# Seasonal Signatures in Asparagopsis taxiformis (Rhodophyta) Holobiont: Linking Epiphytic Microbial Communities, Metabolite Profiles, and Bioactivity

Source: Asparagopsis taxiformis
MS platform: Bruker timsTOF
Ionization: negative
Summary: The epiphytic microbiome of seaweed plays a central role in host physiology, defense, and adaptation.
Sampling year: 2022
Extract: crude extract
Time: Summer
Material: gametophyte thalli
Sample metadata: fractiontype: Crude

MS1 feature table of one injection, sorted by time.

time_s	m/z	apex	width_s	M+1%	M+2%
419	385.1788	2.2e3	6	-	-
420	270.9429	1.6e3	9	-	-
420	310.9353	1.3e3	6	-	-
421	337.1846	2.3e3	17	-	-
421	416.8422	1.4e3	9	-	-
427	489.1085	2.3e3	11	-	-
427	555.1233	2.3e3	9	-	-
429	487.1151	2.4e3	10	-	-
429	423.1358	2.2e3	5	-	-
429	683.0703	2.2e3	14	-	-
429	779.3217	2.2e3	7	-	-
429	410.1652	1.9e3	5	-	-
429	553.0876	1.6e3	8	-	-
429	593.0793	1.2e3	5	-	-
430	513.1526	2.3e3	9	-	-
430	335.2231	2.0e3	15	-	-
430	531.0971	1.5e3	8	-	-
430	619.1164	1.2e3	5	-	-
434	235.1344	2.3e3	5	-	-
435	319.2318	2.3e3	10	-	-
435	144.9648	1.6e3	37	-	-
435	204.9707	1.2e3	15	-	-
437	416.8426	2.2e3	17	-	-
437	352.8639	1.5e3	6	-	-
437	286.8911	1.3e3	6	-	-
438	569.3108	2.1e3	7	-	-
438	394.8519	1.4e3	9	-	-
442	569.1403	1.5e3	7	-	-
443	567.1604	2.3e3	8	-	-
443	503.1236	1.9e3	8	-	-
443	697.0861	1.7e3	9	-	-
445	367.2314	1.6e3	14	-	-
447	227.2023	2.1e3	9	-	-
450	719.3203	2.2e3	6	-	-
451	559.2896	2.1e3	5	-	-
457	506.8329	1.9e3	30	-	-
457	328.8815	1.5e3	19	-	-
457	394.8520	1.4e3	25	-	-
458	489.3068	1.9e3	7	-	-
460	350.8709	2.2e3	31	-	-
460	416.8424	1.9e3	25	-	-
463	297.2441	1.7e3	15	-	-
463	144.9756	1.7e3	39	-	-
463	144.9649	1.3e3	12	-	-
465	665.3559	1.9e3	9	-	-
465	180.9263	1.4e3	28	-	-
465	376.9075	1.2e3	12	-	-
472	352.8632	2.2e3	30	-	-
472	286.8913	1.9e3	31	-	-
472	270.9433	1.6e3	20	-	-
473	307.1935	2.2e3	11	-	-
474	310.9357	1.2e3	17	-	-
474	118.9519	1.1e3	16	-	-
476	392.8552	1.5e3	7	-	-
478	144.9650	1.6e3	28	-	-
479	535.2115	1.5e3	13	-	-
486	593.2459	2.1e3	11	-	-
486	725.2322	1.9e3	11	-	-
486	659.2608	1.6e3	6	-	-
488	366.1662	2.4e3	54	-	-
488	617.2898	2.0e3	11	-	-
491	397.3077	2.0e3	5	-	-
494	114.9342	1.5e3	61	-	-
495	443.1419	1.9e3	63	-	-
495	166.9575	1.5e3	7	-	-
496	555.3123	2.1e3	8	-	-
498	599.3422	1.7e3	7	-	-
502	352.8633	1.9e3	22	-	-
502	310.8783	1.4e3	19	-	-
503	433.3328	2.1e3	5	-	-
505	180.9265	1.6e3	33	-	-
509	244.9066	1.8e3	22	-	-
509	286.8912	1.6e3	30	-	-
509	489.1949	1.1e3	5	-	-
510	219.1754	2.1e3	5	-	-
512	383.2593	1.8e3	5	-	-
514	343.2679	1.9e3	90	-	-
514	511.2515	1.3e3	30	-	-
518	221.0673	1.2e3	14	-	-
518	470.2420	1.1e3	7	-	-
520	535.2128	2.1e3	46	-	-
522	156.9552	1.4e3	12	-	-
523	327.1796	1.8e3	32	-	-
525	527.3227	2.3e3	8	-	-
528	351.2036	1.4e3	12	-	-
530	368.3171	1.5e3	7	-	-
530	487.1993	1.4e3	16	-	-
533	138.9408	1.5e3	14	-	-
538	430.2497	2.0e3	64	-	-
539	729.6259	1.9e3	5	-	-
539	561.4371	1.6e3	5	-	-
541	313.1924	2.3e3	5	-	-
541	305.2480	1.4e3	7	-	-
542	369.2809	2.0e3	62	-	-
542	367.1638	1.5e3	28	-	-
543	487.1939	1.7e3	38	-	-
543	521.2199	1.6e3	30	-	-
544	116.9726	2.0e3	94	-	-
544	411.1700	1.4e3	14	-	-
546	489.3018	1.3e3	6	-	-
548	633.5291	2.3e3	8	-	-
550	126.9224	1.9e3	31	-	-
551	124.9244	1.9e3	45	-	-
555	489.1912	1.7e3	55	-	-
555	475.2528	1.5e3	39	-	-
558	813.5729	2.1e3	65	-	-
560	799.5578	1.3e3	20	-	-
561	448.2438	2.1e3	16	-	-
561	470.2611	1.9e3	50	-	-
561	599.5452	1.8e3	13	-	-
561	468.2492	1.7e3	13	-	-
561	254.2489	1.7e3	8	-	-
561	357.3190	1.4e3	38	-	-
561	643.5750	1.1e3	16	-	-
563	233.1555	1.2e3	14	-	-
563	421.1481	1.1e3	14	-	-
565	442.2652	1.1e3	11	-	-
566	421.2814	1.4e3	26	-	-
568	456.2722	1.7e3	18	-	-
569	159.0665	2.3e3	14	-	-
569	917.6207	1.8e3	19	-	-
571	666.3024	1.7e3	16	-	-
571	536.2966	1.3e3	8	-	-
574	405.0367	2.0e3	32	-	-
574	297.2798	1.8e3	8	-	-
577	680.3183	2.0e3	21	-	-
579	679.2765	1.6e3	33	-	-
579	403.3253	1.5e3	13	-	-
580	953.5967	1.8e3	19	-	-
580	135.9711	1.6e3	10	-	-
580	387.0974	1.2e3	7	-	-
582	240.0601	1.9e3	7	-	-
582	223.0288	1.8e3	12	-	-
582	313.0792	1.7e3	8	-	-
585	605.4458	2.1e3	6	-	-
585	381.3016	1.8e3	19	-	-
585	471.2740	1.4e3	21	-	-
587	411.1701	1.3e3	22	-	-
589	648.2496	2.3e3	10	-	-
589	660.2856	1.8e3	6	-	-
589	612.2726	1.7e3	8	-	-
590	734.3097	2.0e3	9	-	-
590	710.2656	1.4e3	6	-	-
592	134.8948	2.3e3	86	-	-
592	357.3196	1.5e3	13	-	-
593	435.2971	1.5e3	63	-	-
596	693.4725	2.1e3	8	-	-
596	563.2491	1.6e3	56	-	-
596	421.2821	1.2e3	14	-	-
601	442.2657	1.8e3	43	-	-
602	779.5693	1.9e3	16	-	-
602	669.3220	1.5e3	8	-	-
603	648.2494	2.3e3	9	-	-
607	485.4581	2.0e3	31	-	-
607	471.4425	1.3e3	16	-	-
609	214.8353	2.3e3	122	-	-
609	702.3045	2.0e3	25	-	-
613	392.3127	2.0e3	67	-	-
613	555.2673	2.0e3	113	-	-
613	496.2829	1.8e3	7	-	-
613	679.2758	1.5e3	33	-	-
614	345.2808	2.2e3	9	-	-
614	476.2763	1.9e3	9	-	-
614	406.2888	1.8e3	60	-	-
614	640.3031	1.8e3	25	-	-
614	367.2628	1.5e3	56	-	-
614	677.2807	1.5e3	12	-	-
616	239.0614	1.9e3	23	-	-
616	824.5617	1.2e3	14	-	-
618	678.2787	1.8e3	11	-	-
618	720.3194	1.6e3	22	-	-
618	813.5287	1.4e3	14	-	-
618	511.2612	1.3e3	27	-	-
620	977.6427	1.4e3	10	-	-
621	630.5109	2.4e3	30	54	-
621	359.0152	2.3e3	10	-	-
621	645.5274	1.4e3	21	-	-
621	963.6258	1.2e3	10	-	-
623	421.4054	1.6e3	13	-	-
625	734.3098	2.2e3	7	-	-
625	294.1793	1.2e3	18	-	-
630	777.5308	1.6e3	15	-	-
633	221.1548	1.7e3	145	-	-
633	684.2940	1.5e3	16	-	-
637	100.9337	1.7e3	136	-	-
637	503.4838	1.3e3	21	-	-
642	540.3299	1.4e3	23	-	-
642	486.2736	1.1e3	13	-	-
644	452.0181	1.9e3	8	-	-
644	171.1392	1.7e3	59	-	-
644	625.5053	1.5e3	19	-	-
644	523.3383	1.3e3	9	-	-
646	779.5718	2.2e3	42	66	-
646	816.5480	1.8e3	15	-	-
646	659.3789	1.6e3	25	-	-
646	170.8450	1.6e3	25	-	-
646	763.5145	1.3e3	31	-	-
646	679.2755	1.2e3	8	-	-
648	553.3121	2.2e3	73	-	-
648	601.3545	1.9e3	52	-	-
